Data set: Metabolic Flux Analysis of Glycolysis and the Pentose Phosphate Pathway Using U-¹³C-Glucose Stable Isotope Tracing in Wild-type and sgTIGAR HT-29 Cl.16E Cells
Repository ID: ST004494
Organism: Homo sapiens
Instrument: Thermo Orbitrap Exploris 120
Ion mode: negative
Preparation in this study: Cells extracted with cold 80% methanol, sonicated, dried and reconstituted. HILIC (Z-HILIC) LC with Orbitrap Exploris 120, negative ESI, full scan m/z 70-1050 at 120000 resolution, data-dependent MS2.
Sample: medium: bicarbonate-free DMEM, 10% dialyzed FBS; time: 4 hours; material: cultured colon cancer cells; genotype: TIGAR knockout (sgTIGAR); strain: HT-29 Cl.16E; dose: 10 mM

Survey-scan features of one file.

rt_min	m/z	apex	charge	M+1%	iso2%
3.62	444.674	3.9e5	-	-	-
3.62	172.830	3.6e5	-	-	-
3.62	134.047	3.4e5	-	-	-
3.62	574.568	3.4e5	-	-	-
3.62	221.046	3.0e5	-	-	-
3.62	520.604	2.8e5	-	-	-
3.62	286.772	2.7e5	-	-	-
3.62	564.585	2.5e5	-	-	-
3.62	594.536	2.4e5	-	-	-
3.62	796.419	2.3e5	-	-	-
3.62	506.627	2.3e5	-	-	-
3.62	218.033	2.3e5	-	-	-
3.62	636.521	2.1e5	-	-	-
3.62	74.052	1.9e5	-	-	-
3.62	694.479	1.9e5	-	-	-
3.62	792.425	1.9e5	-	-	-
3.62	174.840	1.9e5	-	-	-
3.62	384.718	1.9e5	-	-	-
3.63	114.056	1.1e6	1	8	-
3.63	132.900	1.0e6	-	-	-
3.63	201.025	9.8e5	-	-	-
3.63	170.833	6.8e5	-	-	-
3.63	84.951	4.6e5	-	-	-
3.63	114.921	4.4e5	-	-	-
3.63	326.760	4.0e5	-	-	-
3.63	578.562	3.9e5	-	-	-
3.63	562.588	3.8e5	-	-	-
3.63	500.635	3.6e5	-	-	-
3.63	328.757	3.5e5	-	-	-
3.63	504.630	3.5e5	-	-	-
3.63	812.394	3.4e5	-	-	-
3.63	446.671	3.0e5	-	-	-
3.63	828.368	2.9e5	-	-	-
3.63	460.648	2.7e5	-	-	-
3.63	138.890	2.2e5	-	-	-
3.63	620.547	2.1e5	-	-	-
3.63	331.097	2.1e5	-	-	-
3.63	641.090	2.0e5	-	-	-
3.63	458.651	1.8e5	-	-	-
3.63	153.869	1.2e6	-	-	-
3.63	155.866	8.3e5	-	-	-
3.63	179.056	4.9e5	-	-	-
3.63	201.802	3.7e5	-	-	-
3.63	808.400	3.1e5	-	-	-
3.63	794.423	2.4e5	-	-	-
3.63	618.550	1.8e5	-	-	-
3.64	167.066	3.7e5	-	-	-
3.64	810.397	3.5e5	-	-	-
3.64	119.947	1.0e6	-	-	-
3.64	146.966	4.3e5	-	-	-
3.64	189.861	2.5e5	-	-	-
3.64	177.903	2.1e5	-	-	-
3.64	191.859	1.9e5	-	-	-
3.64	74.025	9.1e5	-	-	-
3.64	295.820	2.1e5	-	-	-
3.65	144.866	5.3e5	-	-	-
3.65	116.929	9.6e5	-	-	-
3.65	285.002	9.2e5	1	13	-
3.65	121.944	6.2e5	-	-	-
3.65	146.863	4.2e5	-	-	-
3.65	189.861	2.7e5	-	-	-
3.66	219.845	8.5e5	-	-	-
3.66	257.819	7.6e5	-	-	-
3.66	255.822	7.6e5	-	-	-
3.66	221.842	5.0e5	-	-	-
3.66	190.859	4.5e5	-	-	-
3.66	192.856	2.8e5	-	-	-
3.66	293.823	2.0e5	-	-	-
3.66	278.981	1.8e5	-	-	-
3.66	118.041	7.9e5	-	-	-
3.66	309.941	5.0e5	-	-	-
3.66	259.816	3.2e5	-	-	-
3.66	311.938	3.1e5	-	-	-
3.66	261.892	2.0e5	-	-	-
3.67	74.024	1.5e6	-	-	-
3.67	146.966	1.6e6	-	-	-
3.67	119.947	1.6e6	-	-	-
3.68	121.944	5.5e5	-	-	-
3.68	158.939	2.0e5	-	-	-
3.69	118.041	1.6e6	-	-	-
3.69	105.038	1.0e6	-	-	-
3.69	167.066	5.4e5	-	-	-
3.69	94.925	1.2e6	-	-	-
3.69	92.928	1.7e6	-	-	-
3.69	89.043	1.2e6	-	-	-
3.69	168.989	5.4e5	-	-	-
3.69	245.043	2.6e5	-	-	-
3.69	323.107	2.4e5	1	19	-
3.70	116.972	8.8e5	-	-	-
3.70	217.003	6.7e5	-	-	-
3.70	71.014	6.2e5	-	-	-
3.70	119.035	4.2e5	-	-	-
3.70	118.051	3.6e5	-	-	-
3.70	203.023	2.6e5	-	-	-
3.70	78.919	1.8e5	-	-	-
3.70	167.066	1.1e6	-	-	-
3.70	149.055	7.9e5	-	-	-
3.70	221.059	2.6e5	-	-	-
3.70	362.982	2.5e5	-	-	-
3.70	464.123	2.0e5	-	-	-
3.70	91.031	1.9e5	-	-	-
3.71	387.026	4.6e5	-	-	-
3.71	469.029	2.3e5	-	-	-
3.71	198.976	1.9e5	-	-	-
3.71	201.025	1.5e6	-	-	-
3.71	222.047	7.3e5	-	-	-
3.71	91.031	3.7e5	-	-	-
3.71	565.229	3.7e5	-	-	-
3.71	280.979	3.3e5	-	-	-
3.71	221.060	3.0e5	-	-	-
3.71	221.047	2.3e5	-	-	-
3.71	410.987	2.1e5	-	-	-
3.71	551.032	1.8e5	-	-	-
3.72	305.023	8.5e5	1	9	7
3.72	101.024	6.0e5	-	-	-
3.72	118.970	3.2e5	-	-	-
3.72	283.029	3.0e5	-	-	-
3.72	131.045	2.8e5	-	-	-
3.72	87.009	2.6e5	-	-	-
3.72	102.046	2.4e5	-	-	-
3.72	265.148	2.0e5	-	-	-
3.72	225.054	1.9e5	-	-	-
3.72	559.209	1.9e5	-	-	-
3.72	71.014	1.0e6	-	-	-
3.72	149.055	1.0e6	-	-	-
3.72	113.024	7.4e5	-	-	-
3.72	90.019	6.4e5	-	-	-
3.72	87.027	5.2e5	-	-	-
3.72	223.020	4.9e5	-	-	-
3.72	203.082	2.6e5	-	-	-
3.73	136.052	7.4e5	-	-	-
3.73	116.072	6.8e5	-	-	-
3.73	154.062	5.4e5	-	-	-
3.73	212.023	2.7e5	-	-	-
3.73	345.015	1.9e5	-	-	-
3.73	167.066	1.7e6	-	-	-
3.73	119.035	6.7e5	-	-	-
3.73	100.031	4.7e5	-	-	-
3.73	85.029	4.5e5	-	-	-
3.73	248.072	4.4e5	-	-	-
3.73	436.072	4.1e5	-	-	-
3.73	161.046	3.7e5	-	-	-
3.73	184.073	3.4e5	-	-	-
3.73	221.046	3.0e5	-	-	-
3.73	143.991	2.7e5	-	-	-
3.73	403.000	2.3e5	-	-	-
3.73	117.038	2.1e5	-	-	-
3.73	72.993	2.0e5	-	-	-
3.73	367.105	1.6e6	1	13	-
3.73	372.122	8.6e5	-	-	-
3.73	203.087	6.5e5	-	-	-
3.73	85.004	6.5e5	1	14	-
3.73	366.109	5.6e5	1	13	37
3.73	76.040	4.6e5	-	-	-
3.73	156.912	3.5e5	-	-	-
3.73	202.026	2.2e5	-	-	-
3.73	377.139	2.1e5	-	-	-
3.74	179.056	1.4e6	1	9	-
3.74	377.146	1.3e6	-	-	-
3.74	112.986	1.2e6	-	-	-
3.74	371.126	2.4e5	-	-	-
3.74	256.059	2.1e5	-	-	-
3.74	197.155	1.9e5	-	-	-
3.74	413.116	9.9e5	-	-	-
3.74	389.085	9.9e5	-	-	-
3.74	75.009	6.8e5	-	-	-
3.74	407.096	4.4e5	-	-	-
3.74	83.025	3.0e5	-	-	-
3.74	394.102	2.9e5	-	-	-
3.74	201.071	2.5e5	-	-	-
3.74	304.134	2.4e5	-	-	-
3.74	130.051	2.4e5	-	-	-
3.74	253.145	2.0e5	-	-	-
3.75	317.118	1.9e6	-	-	-
3.75	148.007	5.7e5	-	-	-
3.75	269.079	5.2e5	-	-	-
3.75	286.104	5.0e5	-	-	-
3.75	316.121	4.6e5	-	-	-
3.75	311.098	3.4e5	-	-	-
3.75	313.104	2.9e5	-	-	-
3.75	278.118	2.6e5	-	-	-
3.75	371.160	2.5e5	-	-	-
3.75	333.078	2.4e5	-	-	-
3.75	275.108	2.3e5	-	-	-
3.75	654.863	2.2e5	-	-	-
3.75	235.974	2.1e5	-	-	-
3.75	283.094	1.8e5	-	-	-
3.75	183.061	2.5e5	-	-	-
3.75	572.860	2.1e5	-	-	-
3.76	132.946	4.6e5	-	-	-
3.76	119.017	2.3e5	-	-	-
3.76	221.031	2.3e5	-	-	-
3.77	320.997	5.1e5	-	-	-
3.77	418.974	3.8e5	-	-	-
3.77	516.951	2.0e5	-	-	-
3.77	74.025	1.0e6	-	-	-
3.78	250.973	3.3e5	-	-	-
3.79	152.996	1.8e6	-	-	-
3.79	396.979	2.4e5	-	-	-
3.79	885.767	2.3e5	-	-	-
3.80	532.925	1.8e6	-	-	-
3.80	71.875	7.4e5	-	-	-
3.80	730.877	7.2e5	1	23	-
3.80	132.946	1.6e6	-	-	-
3.80	688.809	9.9e5	-	-	-
3.80	982.740	8.5e5	-	-	-
3.80	622.831	7.1e5	-	-	-
3.80	134.943	6.4e5	-	-	-
3.80	337.974	4.1e5	-	-	-
3.80	926.832	3.0e5	-	-	-
3.80	787.789	2.4e5	-	-	-
3.81	130.087	7.1e5	-	-	-
3.81	82.762	5.3e5	-	-	-
3.81	338.929	4.0e5	-	-	-
3.81	749.853	3.3e5	1	67	-
3.81	784.788	1.7e6	-	-	-
3.81	728.879	1.5e6	-	-	-
3.81	604.865	6.1e5	-	-	-
3.81	818.786	4.5e5	-	-	-
3.81	624.829	4.4e5	-	-	-
3.81	820.783	3.8e5	-	-	-
3.81	299.003	3.4e5	-	-	-
3.81	1041.785	2.5e5	-	-	-
3.81	335.930	2.2e5	-	-	-
3.81	453.896	2.0e5	-	-	-
3.82	843.833	1.4e6	-	-	-
3.82	747.854	1.3e6	-	-	-
3.82	328.900	1.3e6	1	10	53
3.82	551.900	1.1e6	-	-	-
3.82	786.786	1.0e6	-	-	-
3.82	158.995	9.6e5	-	-	-
3.82	426.877	9.2e5	1	11	-
3.82	436.946	8.3e5	-	-	-
3.82	845.831	8.2e5	-	-	-
3.82	632.900	7.8e5	1	20	-
3.82	606.863	3.8e5	-	-	-
3.82	508.887	3.5e5	-	-	-
3.82	788.784	3.3e5	-	-	-
3.82	1042.781	3.3e5	-	-	-
3.82	916.762	2.8e5	-	-	-
3.82	240.992	2.0e5	-	-	-
3.82	589.837	1.9e5	-	-	-
3.82	830.854	1.8e5	-	-	-
3.82	846.826	1.3e6	-	-	-
3.82	980.742	1.0e6	-	-	-
3.82	142.975	5.5e5	-	-	-
3.82	924.833	4.9e5	-	-	-
3.82	139.976	3.4e5	-	-	-
3.82	436.906	3.0e5	-	-	-
3.82	494.956	3.0e5	-	-	-
3.82	652.871	2.1e5	-	-	-
3.83	454.917	1.1e6	1	15	-
3.83	552.894	1.1e6	1	18	-
3.83	201.071	5.2e5	1	22	28
3.83	355.919	3.4e5	-	-	-
3.83	632.860	2.9e5	-	-	-
3.83	82.984	2.8e5	-	-	-
3.83	882.765	1.6e6	1	25	65
3.83	748.849	1.3e6	-	-	-
3.83	1038.783	1.2e6	1	32	80
3.83	203.087	1.1e6	-	-	-
3.83	71.875	1.1e6	-	-	-
3.83	356.941	1.0e6	-	-	-
3.83	310.934	9.2e5	-	-	-
3.83	428.875	6.2e5	-	-	-
3.83	534.923	6.0e5	-	-	-
3.83	590.832	5.8e5	-	-	-
3.83	720.808	5.1e5	1	18	91
3.83	72.098	4.5e5	-	-	-
3.83	490.857	3.9e5	-	-	-
3.83	526.852	3.8e5	-	-	-
3.83	93.648	3.1e5	-	-	-
3.83	534.884	3.0e5	-	-	-
3.83	918.760	2.8e5	-	-	-
3.83	410.910	2.6e5	-	-	-
3.83	848.825	2.4e5	-	-	-
3.83	642.881	2.3e5	-	-	-
3.83	588.834	1.3e6	-	-	-
3.83	826.856	9.9e5	1	28	44
3.83	408.911	9.2e5	-	-	-
3.83	506.888	8.1e5	1	17	-
3.83	524.854	7.4e5	-	-	-
3.83	944.803	7.2e5	-	-	-
3.83	435.951	4.4e5	-	-	-
3.83	886.762	3.9e5	-	-	-
3.83	785.792	3.6e5	-	-	-
3.83	729.882	3.4e5	-	-	-
3.83	984.739	3.3e5	-	-	-
3.83	230.923	3.2e5	-	-	-
3.83	446.927	3.0e5	-	-	-
3.83	981.744	2.8e5	-	-	-
3.83	847.830	2.7e5	-	-	-
3.83	544.904	2.6e5	-	-	-
3.84	687.814	4.3e5	-	-	-
3.84	312.932	3.1e5	-	-	-
3.84	740.858	2.2e5	-	-	-
3.84	631.905	3.8e5	-	-	-
3.84	533.928	3.6e5	-	-	-
3.84	983.743	2.5e5	-	-	-
3.84	1024.808	2.5e5	-	-	-
3.84	634.898	2.1e5	-	-	-
3.84	689.813	2.0e5	-	-	-
3.85	690.807	2.8e5	-	-	-
3.85	1022.809	2.1e5	-	-	-
3.87	338.969	5.9e5	1	11	-
3.88	866.791	3.4e5	-	-	-
3.88	964.768	2.3e5	1	36	-
3.88	868.789	2.1e5	1	29	-
3.88	158.996	3.0e5	-	-	-
3.88	234.976	1.9e5	-	-	-
3.89	112.052	5.0e5	-	-	-
3.89	516.951	3.6e5	-	-	-
3.89	156.987	2.3e5	-	-	-
3.89	201.026	1.4e6	-	-	-
3.89	132.946	5.4e5	-	-	-
3.89	712.905	2.1e5	1	20	56
3.90	118.051	1.1e6	-	-	-
3.90	157.994	1.1e6	-	-	-
3.90	614.928	3.5e5	-	-	-
3.90	92.034	8.6e5	-	-	-
3.90	418.974	6.5e5	1	13	-
3.90	768.814	4.1e5	-	-	-
3.90	113.024	3.8e5	-	-	-
3.90	119.017	3.1e5	-	-	-
3.90	672.835	2.3e5	-	-	-
3.91	167.066	3.4e5	-	-	-
3.91	118.041	3.1e5	-	-	-
3.91	770.812	2.2e5	-	-	-
3.91	88.040	1.8e5	-	-	-
3.91	161.046	4.2e5	1	8	-
3.91	85.029	3.6e5	-	-	-
3.91	259.023	1.9e5	-	-	-
3.92	320.997	8.1e5	1	13	9
3.92	399.151	6.4e5	1	19	-
3.92	223.020	4.3e5	-	-	-
3.92	235.974	2.8e5	1	12	-
3.92	74.024	1.9e5	-	-	-
3.92	118.051	1.6e6	1	4	-
3.92	89.024	1.1e6	-	-	-
3.92	92.034	8.7e5	-	-	-
3.92	159.965	5.6e5	-	-	-
3.92	670.837	4.9e5	-	-	-
3.92	119.017	4.5e5	-	-	-
3.92	572.860	3.4e5	-	-	-
3.92	392.937	1.9e5	-	-	-
3.93	200.054	2.0e5	-	-	-
3.93	221.031	1.3e6	1	6	-
3.93	119.017	5.4e5	-	-	-
3.93	112.986	5.3e5	-	-	-
3.93	83.025	2.3e5	-	-	-
3.94	242.044	1.3e6	1	6	-
3.94	752.840	2.3e5	-	-	-
3.94	298.130	2.0e5	-	-	-
3.94	130.087	5.7e5	-	-	-
3.95	134.047	3.5e5	-	-	-
3.95	203.023	2.2e5	-	-	-
3.96	173.057	5.3e5	1	8	-
3.97	654.863	2.5e5	-	-	-
3.98	159.965	5.5e5	-	-	-
3.98	146.966	2.0e5	-	-	-
3.99	168.989	3.9e5	-	-	-
3.99	114.056	3.6e5	-	-	-
3.99	85.004	5.2e5	-	-	-
4.00	143.991	3.2e5	-	-	-
4.01	116.973	2.5e5	-	-	-
4.02	154.947	3.7e5	-	-	-
4.02	143.991	3.3e5	-	-	-
4.02	162.940	2.7e5	-	-	-
4.02	201.026	1.2e6	-	-	-
4.02	172.958	2.6e5	-	-	-
4.03	112.986	4.2e5	-	-	-
4.03	158.939	2.4e5	-	-	-
4.04	149.046	4.8e5	-	-	-
4.04	271.091	1.8e5	-	-	-
4.05	215.029	1.8e6	1	7	2
4.05	128.035	1.1e6	-	-	-
4.05	283.091	7.8e5	1	12	-
4.05	228.028	6.0e5	-	-	-
4.05	299.065	4.9e5	1	12	9
4.05	154.062	2.5e5	-	-	-
4.05	212.054	1.3e6	1	8	-
4.05	231.002	6.2e5	1	6	9
4.05	77.015	3.1e5	-	-	-
4.06	188.010	2.5e5	-	-	-
4.06	162.940	2.4e5	-	-	-
4.06	143.991	3.4e5	-	-	-
4.06	116.973	2.6e5	-	-	-
4.08	75.009	6.9e5	-	-	-
4.08	162.940	2.4e5	-	-	-
4.08	305.023	1.8e5	-	-	-
4.08	146.966	6.9e5	-	-	-
4.08	203.028	2.6e5	-	-	-
4.09	167.021	1.2e6	1	7	-
4.09	220.007	4.7e5	-	-	-
4.09	224.021	3.4e5	-	-	-
4.09	221.984	3.0e5	-	-	-
4.09	277.048	2.4e5	-	-	-
4.10	77.015	7.7e5	-	-	-
4.10	224.959	5.5e5	-	-	-
4.10	206.010	5.4e5	-	-	-
